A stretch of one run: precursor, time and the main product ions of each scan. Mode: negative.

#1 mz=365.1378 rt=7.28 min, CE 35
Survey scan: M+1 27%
tall, > 30 % | 59.0123,61.0190,71.0123,74.0223,89.0228,92.0329,101.0228
medium, 5–30 % | 85.0279,105.0362,113.0228,118.0396,119.0333,123.0467
short, ≤ 5 % | 60.0157,72.9916,74.9982,90.0262,91.0294

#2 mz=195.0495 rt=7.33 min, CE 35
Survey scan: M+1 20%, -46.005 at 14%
tall, > 30 % | 75.0071,129.0176,195.0495
medium, 5–30 % | 59.0123,71.0123,72.9915,85.0279,87.0071,89.0227,99.0071,159.0283,177.0388
short, ≤ 5 % | 101.0226,111.0070,141.0175

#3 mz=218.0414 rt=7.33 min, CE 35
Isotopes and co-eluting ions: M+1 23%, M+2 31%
tall, > 30 % | 54.0688,55.9634,158.0807,165.8436

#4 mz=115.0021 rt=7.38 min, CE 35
tall, > 30 % | 86.0313,87.0347
medium, 5–30 % | 58.0364,59.0398,71.0123,85.0233,86.0266,88.0380,97.0188
short, ≤ 5 % | 56.0207,57.0242,57.0330,69.0239,72.0156,74.9983,84.0155,85.0188,85.0279

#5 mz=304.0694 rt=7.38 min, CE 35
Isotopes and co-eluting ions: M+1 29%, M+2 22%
tall, > 30 % | 124.0057
medium, 5–30 % | 79.9557

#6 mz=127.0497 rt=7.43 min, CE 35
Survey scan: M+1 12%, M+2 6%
tall, > 30 % | 88.0388
short, ≤ 5 % | 58.9923,68.9941,88.0604

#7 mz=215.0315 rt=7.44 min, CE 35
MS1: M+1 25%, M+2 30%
tall, > 30 % | 89.0229,91.2388,119.6409,126.5664,155.8200,156.4989,156.9649

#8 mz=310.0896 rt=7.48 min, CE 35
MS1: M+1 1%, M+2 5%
tall, > 30 % | 124.0057
medium, 5–30 % | 79.9557,88.0388
short, ≤ 5 % | 130.0604

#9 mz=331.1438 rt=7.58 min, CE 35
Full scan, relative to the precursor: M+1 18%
tall, > 30 % | 145.0601
medium, 5–30 % | 127.0496,128.0336
short, ≤ 5 % | 109.0393,125.0339,146.0638

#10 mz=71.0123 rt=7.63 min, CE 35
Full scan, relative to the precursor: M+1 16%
tall, > 30 % | 71.0123
short, ≤ 5 % | 59.3822

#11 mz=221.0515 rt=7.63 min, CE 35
tall, > 30 % | 61.0188,92.0330,124.0061
medium, 5–30 % | 74.0222,174.8775

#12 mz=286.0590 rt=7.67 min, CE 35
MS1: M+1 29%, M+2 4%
tall, > 30 % | 166.0163
medium, 5–30 % | 79.9556,80.9635,124.0056
short, ≤ 5 % | 136.0057

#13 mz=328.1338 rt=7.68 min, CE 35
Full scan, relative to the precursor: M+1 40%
tall, > 30 % | 145.0602
medium, 5–30 % | 127.0496,128.0336,146.0639,147.0670,148.0704,214.0022,301.0341
short, ≤ 5 % | 109.0390,125.0340,128.0529,129.0564,130.0600,283.0241,311.0187

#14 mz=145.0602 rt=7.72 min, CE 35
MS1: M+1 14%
tall, > 30 % | 127.0496,128.0336,145.0601
medium, 5–30 % | 72.0073,74.0230,84.0438,97.0388,101.0701,107.0230,109.0392,125.0340,128.0527
short, ≤ 5 % | 58.0281,72.9913,82.0283,86.0230,98.0233,129.0371

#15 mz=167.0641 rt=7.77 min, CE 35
tall, > 30 % | 79.9557,80.9636,81.9512,137.0090
medium, 5–30 % | 68.9942,81.9595,82.9592,98.0054,124.0057,151.0222

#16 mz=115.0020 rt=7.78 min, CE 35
tall, > 30 % | 71.0123,86.0312,87.0346
medium, 5–30 % | 58.0364,59.0122,68.9940,71.0486,86.0268,88.0381,97.0189,115.0024
short, ≤ 5 % | 51.0204,57.0329,71.9866,86.9527

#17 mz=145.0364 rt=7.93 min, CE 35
tall, > 30 % | 102.0543,128.0337
medium, 5–30 % | 85.0280,86.0230,87.0071,103.0576,129.0370
short, ≤ 5 % | 59.0123,71.0123,74.0232,75.0072,87.0263,95.9935,114.0546,115.0576,129.0564,143.0810

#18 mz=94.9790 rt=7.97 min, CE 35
tall, > 30 % | 76.9684,94.9789

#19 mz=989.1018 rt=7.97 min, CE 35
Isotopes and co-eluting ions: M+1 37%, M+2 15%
tall, > 30 % | 653.0222,697.0117
medium, 5–30 % | 291.0825,611.0115
short, ≤ 5 % | 159.1123,273.0711,555.9696,609.0349,635.0121,639.0064,651.0063

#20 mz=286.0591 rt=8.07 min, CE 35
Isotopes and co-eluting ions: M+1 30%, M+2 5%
tall, > 30 % | 166.0163
medium, 5–30 % | 79.9556,80.9635
short, ≤ 5 % | 124.0057,136.0056

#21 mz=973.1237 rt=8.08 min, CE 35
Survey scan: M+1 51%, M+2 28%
tall, > 30 % | 681.0343
medium, 5–30 % | 159.1124,291.0822,635.0322,637.0448
short, ≤ 5 % | 88.0389,157.0970,201.0867,273.0709,313.0509,595.0363

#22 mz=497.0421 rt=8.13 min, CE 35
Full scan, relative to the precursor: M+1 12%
tall, > 30 % | 157.0966
medium, 5–30 % | 86.0231,143.0809,155.0811,365.0735
short, ≤ 5 % | 74.0233,114.0544,158.1004,201.0867,337.9904,407.0451,409.0628

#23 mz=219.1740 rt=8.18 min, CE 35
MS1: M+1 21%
tall, > 30 % | 219.1741
short, ≤ 5 % | 219.0956,219.1392,219.2191,219.2640

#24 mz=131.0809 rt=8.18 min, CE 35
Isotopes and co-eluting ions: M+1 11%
tall, > 30 % | 131.0809
medium, 5–30 % | 87.0436,88.0388
short, ≤ 5 % | 60.0491,67.0120,69.0330,71.0123,85.0749,89.0338,113.0233,113.0334,113.0707,114.0182,115.0022

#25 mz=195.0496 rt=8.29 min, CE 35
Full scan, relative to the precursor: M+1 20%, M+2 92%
tall, > 30 % | 59.0125,75.0071,80.9638,89.0142,103.0020,105.0087,129.0182,195.0492
medium, 5–30 % | 59.0400,71.0125,85.0282,87.0073,88.0107,90.0174,104.0061,106.0123,132.8465,159.0277

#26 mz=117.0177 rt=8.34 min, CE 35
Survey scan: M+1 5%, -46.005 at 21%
tall, > 30 % | 73.0279
medium, 5–30 % | 60.9916,71.0124,72.9681,117.0179
short, ≤ 5 % | 59.0122,71.0489,72.0074,74.0232,74.0315

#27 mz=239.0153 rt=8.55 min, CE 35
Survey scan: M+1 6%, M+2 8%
tall, > 30 % | 74.0054,120.0108
medium, 5–30 % | 64.9510,86.0231,151.9830
short, ≤ 5 % | 71.9897,117.9953,223.0269

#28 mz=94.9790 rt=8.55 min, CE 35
tall, > 30 % | 76.9684,94.9790

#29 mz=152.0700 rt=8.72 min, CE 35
tall, > 30 % | 61.0188,68.9966,88.0386,122.0357
medium, 5–30 % | 52.9872,74.0055,77.0142,94.9718,102.0291

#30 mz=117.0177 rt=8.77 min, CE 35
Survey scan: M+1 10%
tall, > 30 % | 73.0279
medium, 5–30 % | 60.9916,72.9682,99.0072,117.0177
short, ≤ 5 % | 74.0313

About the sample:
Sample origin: Mus musculus
Mass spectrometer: Thermo Q Exactive Orbitrap
Run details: treatment: 13C-glucose infusion of dam for 3 hours; material: maternal serum; health: diabetic pregnancy (hyperglycemic); genotype: Akita diabetic dam; time: embryonic day 12
Title: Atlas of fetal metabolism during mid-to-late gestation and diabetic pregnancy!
